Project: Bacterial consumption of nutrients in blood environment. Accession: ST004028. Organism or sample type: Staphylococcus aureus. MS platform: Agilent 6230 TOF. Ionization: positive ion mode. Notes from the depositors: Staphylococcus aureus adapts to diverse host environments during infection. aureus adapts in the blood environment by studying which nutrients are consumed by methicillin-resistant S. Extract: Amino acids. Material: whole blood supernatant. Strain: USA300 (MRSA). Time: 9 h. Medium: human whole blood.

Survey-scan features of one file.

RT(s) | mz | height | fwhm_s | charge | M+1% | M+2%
79 | 792.343 | 1.8e4 | 6 | - | - | -
79 | 297.078 | 1.8e4 | 10 | - | - | -
79 | 718.352 | 1.6e4 | 38 | - | - | -
79 | 446.210 | 1.5e4 | 7 | - | - | -
79 | 207.164 | 1.2e4 | 9 | - | - | -
80 | 466.324 | 2.9e4 | 9 | - | - | -
80 | 553.376 | 2.7e4 | 15 | - | - | -
80 | 277.125 | 2.5e4 | 10 | - | - | -
80 | 127.051 | 2.3e4 | 13 | - | - | -
80 | 152.143 | 2.3e4 | 16 | - | - | -
80 | 475.176 | 1.6e4 | 5 | - | - | -
80 | 175.169 | 1.3e4 | 14 | - | - | -
80 | 151.120 | 1.2e4 | 10 | - | - | -
80 | 156.139 | 1.0e4 | 11 | - | - | -
81 | 559.519 | 2.5e4 | 20 | 1 | 45 | -
81 | 499.209 | 2.1e4 | 7 | - | - | -
81 | 449.216 | 1.8e4 | 5 | - | - | -
81 | 443.232 | 1.2e4 | 8 | - | - | -
81 | 296.147 | 1.0e4 | 10 | - | - | -
81 | 209.162 | 7.6e3 | 9 | - | - | -
82 | 358.172 | 3.1e4 | 7 | - | - | -
82 | 301.181 | 2.9e4 | 9 | - | - | -
82 | 523.209 | 2.8e4 | 9 | - | - | -
82 | 645.323 | 2.7e4 | 6 | - | - | -
82 | 372.182 | 2.4e4 | 7 | - | - | -
82 | 389.254 | 2.4e4 | 9 | - | - | -
82 | 501.221 | 2.3e4 | 8 | - | - | -
82 | 284.164 | 1.8e4 | 7 | - | - | -
82 | 246.139 | 1.6e4 | 11 | - | - | -
82 | 202.113 | 1.5e4 | 14 | - | - | -
82 | 661.303 | 1.2e4 | 7 | - | - | -
82 | 493.237 | 9.4e3 | 4 | - | - | -
83 | 110.096 | 3.5e4 | 16 | - | - | -
83 | 251.188 | 3.5e4 | 13 | - | - | -
83 | 303.171 | 2.1e4 | 12 | - | - | -
83 | 81.988 | 1.9e4 | 19 | - | - | -
83 | 451.192 | 1.5e4 | 5 | - | - | -
83 | 99.002 | 1.5e4 | 13 | - | - | -
83 | 267.257 | 9.1e3 | 5 | - | - | -
84 | 252.176 | 3.6e4 | 15 | - | - | -
84 | 879.641 | 2.9e4 | 5 | 1 | 61 | -
84 | 148.062 | 2.8e4 | 15 | - | - | -
84 | 558.292 | 1.3e4 | 7 | - | - | -
84 | 302.165 | 1.2e4 | 5 | - | - | -
84 | 351.347 | 7.1e3 | 4 | - | - | -
85 | 215.132 | 2.6e4 | 8 | - | - | -
85 | 336.161 | 1.5e4 | 6 | - | - | -
85 | 193.150 | 1.4e4 | 19 | - | - | -
85 | 542.199 | 9.7e3 | 5 | - | - | -
86 | 165.145 | 2.4e4 | 28 | - | - | -
86 | 314.176 | 1.7e4 | 18 | - | - | -
86 | 536.308 | 1.2e4 | 7 | - | - | -
87 | 90.060 | 2.2e4 | 27 | - | - | -
87 | 355.277 | 1.6e4 | 7 | - | - | -
87 | 515.420 | 1.5e4 | 5 | - | - | -
87 | 284.305 | 1.5e4 | 10 | - | - | -
87 | 91.075 | 1.4e4 | 30 | - | - | -
87 | 280.265 | 1.3e4 | 27 | - | - | -
87 | 342.338 | 1.0e4 | 11 | - | - | -
87 | 157.130 | 6.9e3 | 7 | - | - | -
88 | 538.339 | 3.3e4 | 5 | 1 | 46 | 33
88 | 245.081 | 2.6e4 | 12 | - | - | -
88 | 283.285 | 2.0e4 | 35 | - | - | -
88 | 406.332 | 1.7e4 | 23 | - | - | -
88 | 565.571 | 1.6e4 | 41 | - | - | -
88 | 53.003 | 1.5e4 | 37 | - | - | -
88 | 694.720 | 1.5e4 | 9 | 1 | 53 | -
88 | 485.264 | 1.4e4 | 6 | - | - | -
88 | 476.332 | 1.3e4 | 5 | - | - | -
88 | 259.190 | 1.2e4 | 13 | - | - | -
88 | 385.349 | 1.2e4 | 5 | - | - | -
88 | 336.324 | 1.2e4 | 27 | - | - | -
88 | 159.153 | 1.1e4 | 5 | - | - | -
88 | 153.139 | 1.0e4 | 6 | - | - | -
88 | 518.350 | 9.9e3 | 13 | - | - | -
88 | 340.350 | 9.3e3 | 9 | - | - | -
88 | 421.356 | 8.5e3 | 7 | - | - | -
88 | 92.071 | 8.2e3 | 7 | - | - | -
88 | 407.338 | 8.1e3 | 9 | - | - | -
89 | 216.197 | 2.1e4 | 29 | - | - | -
89 | 159.081 | 1.9e4 | 4 | - | - | -
89 | 517.363 | 1.4e4 | 8 | - | - | -
89 | 385.294 | 1.3e4 | 21 | - | - | -
89 | 395.358 | 7.9e3 | 8 | - | - | -
90 | 589.460 | 2.6e4 | 31 | - | - | -
90 | 487.363 | 2.5e4 | 12 | - | - | -
90 | 236.121 | 2.5e4 | 5 | - | - | -
90 | 531.390 | 2.3e4 | 18 | - | - | -
90 | 575.415 | 2.0e4 | 16 | - | - | -
90 | 218.152 | 1.7e4 | 15 | - | - | -
90 | 317.145 | 1.6e4 | 10 | - | - | -
90 | 513.500 | 1.5e4 | 18 | - | - | -
90 | 561.400 | 1.3e4 | 15 | - | - | -
90 | 501.377 | 9.7e3 | 24 | - | - | -
91 | 538.347 | 3.7e4 | 5 | 1 | 42 | -
91 | 619.439 | 1.6e4 | 14 | - | - | -
91 | 466.332 | 1.6e4 | 14 | - | - | -
91 | 473.348 | 1.5e4 | 20 | - | - | -
91 | 444.338 | 1.4e4 | 30 | - | - | -
91 | 400.137 | 1.2e4 | 13 | - | - | -
91 | 207.168 | 9.7e3 | 4 | - | - | -
91 | 590.430 | 8.2e3 | 7 | - | - | -
92 | 389.255 | 3.2e4 | 5 | - | - | -
92 | 243.140 | 3.1e4 | 6 | - | - | -
92 | 584.267 | 3.0e4 | 7 | - | - | -
92 | 342.209 | 2.7e4 | 4 | - | - | -
92 | 270.318 | 2.4e4 | 10 | - | - | -
92 | 298.348 | 2.3e4 | 6 | - | - | -
92 | 447.305 | 2.3e4 | 4 | - | - | -
92 | 87.085 | 2.2e4 | 11 | - | - | -
92 | 339.210 | 2.1e4 | 11 | - | - | -
92 | 486.115 | 2.0e4 | 13 | - | - | -
92 | 239.227 | 1.9e4 | 7 | - | - | -
92 | 344.329 | 1.6e4 | 4 | - | - | -
92 | 506.476 | 1.4e4 | 10 | - | - | -
92 | 76.046 | 1.4e4 | 21 | - | - | -
92 | 528.409 | 1.4e4 | 37 | - | - | -
92 | 397.224 | 1.2e4 | 20 | - | - | -
92 | 140.074 | 1.1e4 | 9 | - | - | -
92 | 445.086 | 1.1e4 | 9 | - | - | -
92 | 191.114 | 1.0e4 | 4 | - | - | -
92 | 453.215 | 1.0e4 | 18 | - | - | -
92 | 461.258 | 9.6e3 | 5 | - | - | -
92 | 140.110 | 9.1e3 | 8 | - | - | -
92 | 460.314 | 8.8e3 | 7 | - | - | -
93 | 331.213 | 3.7e4 | 7 | - | - | -
93 | 242.287 | 3.0e4 | 7 | - | - | -
93 | 212.148 | 2.9e4 | 14 | - | - | -
93 | 300.294 | 2.8e4 | 6 | - | - | -
93 | 230.250 | 2.4e4 | 7 | - | - | -
93 | 182.191 | 2.3e4 | 12 | - | - | -
93 | 314.308 | 2.2e4 | 16 | - | - | -
93 | 288.290 | 2.2e4 | 9 | - | - | -
93 | 218.106 | 2.1e4 | 13 | - | - | -
93 | 200.239 | 2.0e4 | 7 | - | - | -
93 | 310.980 | 1.9e4 | 7 | - | - | -
93 | 319.166 | 1.9e4 | 15 | - | - | -
93 | 312.364 | 1.9e4 | 8 | - | - | -
93 | 430.385 | 1.8e4 | 7 | - | - | -
93 | 228.269 | 1.7e4 | 6 | - | - | -
93 | 304.301 | 1.7e4 | 7 | - | - | -
93 | 413.050 | 1.6e4 | 10 | - | - | -
93 | 308.134 | 1.4e4 | 12 | - | - | -
93 | 210.116 | 1.4e4 | 14 | - | - | -
93 | 514.303 | 1.4e4 | 6 | - | - | -
93 | 302.185 | 1.4e4 | 5 | - | - | -
93 | 493.020 | 1.4e4 | 12 | - | - | -
93 | 287.277 | 1.2e4 | 7 | - | - | -
93 | 430.050 | 1.2e4 | 6 | - | - | -
93 | 430.317 | 8.6e3 | 11 | - | - | -
94 | 131.962 | 3.5e4 | 8 | - | - | -
94 | 398.330 | 2.9e4 | 6 | - | - | -
94 | 354.988 | 2.8e4 | 11 | - | - | -
94 | 490.321 | 2.7e4 | 14 | - | - | -
94 | 176.040 | 2.7e4 | 13 | - | - | -
94 | 150.127 | 2.5e4 | 27 | - | - | -
94 | 136.113 | 2.5e4 | 32 | - | - | -
94 | 358.167 | 2.1e4 | 4 | - | - | -
94 | 246.152 | 2.1e4 | 6 | - | - | -
94 | 228.032 | 2.0e4 | 4 | - | - | -
94 | 330.338 | 2.0e4 | 4 | - | - | -
94 | 280.147 | 1.9e4 | 8 | - | - | -
94 | 358.270 | 1.7e4 | 5 | - | - | -
94 | 144.172 | 1.5e4 | 23 | - | - | -
94 | 340.207 | 1.5e4 | 6 | - | - | -
94 | 501.225 | 1.3e4 | 4 | - | - | -
94 | 166.103 | 1.2e4 | 25 | - | - | -
94 | 349.162 | 1.2e4 | 7 | - | - | -
94 | 226.179 | 1.1e4 | 13 | - | - | -
94 | 271.162 | 8.8e3 | 6 | - | - | -
95 | 201.095 | 3.7e4 | 5 | - | - | -
95 | 161.134 | 3.1e4 | 38 | - | - | -
95 | 190.054 | 2.7e4 | 9 | - | - | -
95 | 70.066 | 2.6e4 | 38 | - | - | -
95 | 175.074 | 2.5e4 | 5 | - | - | -
95 | 108.083 | 2.5e4 | 31 | - | - | -
95 | 158.096 | 2.1e4 | 8 | - | - | -
95 | 181.143 | 1.8e4 | 17 | - | - | -
95 | 164.138 | 1.4e4 | 29 | - | - | -
95 | 240.096 | 1.3e4 | 13 | - | - | -
95 | 326.955 | 1.1e4 | 8 | - | - | -
95 | 86.062 | 1.1e4 | 26 | - | - | -
95 | 206.188 | 8.4e3 | 9 | - | - | -
96 | 358.984 | 3.6e4 | 11 | - | - | -
96 | 144.120 | 2.5e4 | 37 | - | - | -
96 | 302.307 | 2.4e4 | 8 | - | - | -
96 | 372.310 | 2.2e4 | 8 | - | - | -
96 | 711.094 | 1.5e4 | 20 | - | - | -
96 | 497.302 | 1.3e4 | 6 | - | - | -
96 | 596.378 | 1.2e4 | 26 | - | - | -
96 | 205.093 | 1.1e4 | 5 | - | - | -
96 | 186.010 | 9.6e3 | 5 | - | - | -
97 | 200.075 | 3.5e4 | 12 | - | - | -
97 | 360.981 | 2.2e4 | 11 | - | - | -
97 | 80.973 | 2.1e4 | 11 | - | - | -
97 | 358.160 | 2.0e4 | 8 | - | - | -
97 | 174.148 | 1.9e4 | 10 | - | - | -
97 | 456.082 | 1.4e4 | 6 | - | - | -
97 | 419.042 | 1.3e4 | 13 | - | - | -
97 | 881.278 | 1.3e4 | 20 | 1 | 47 | -
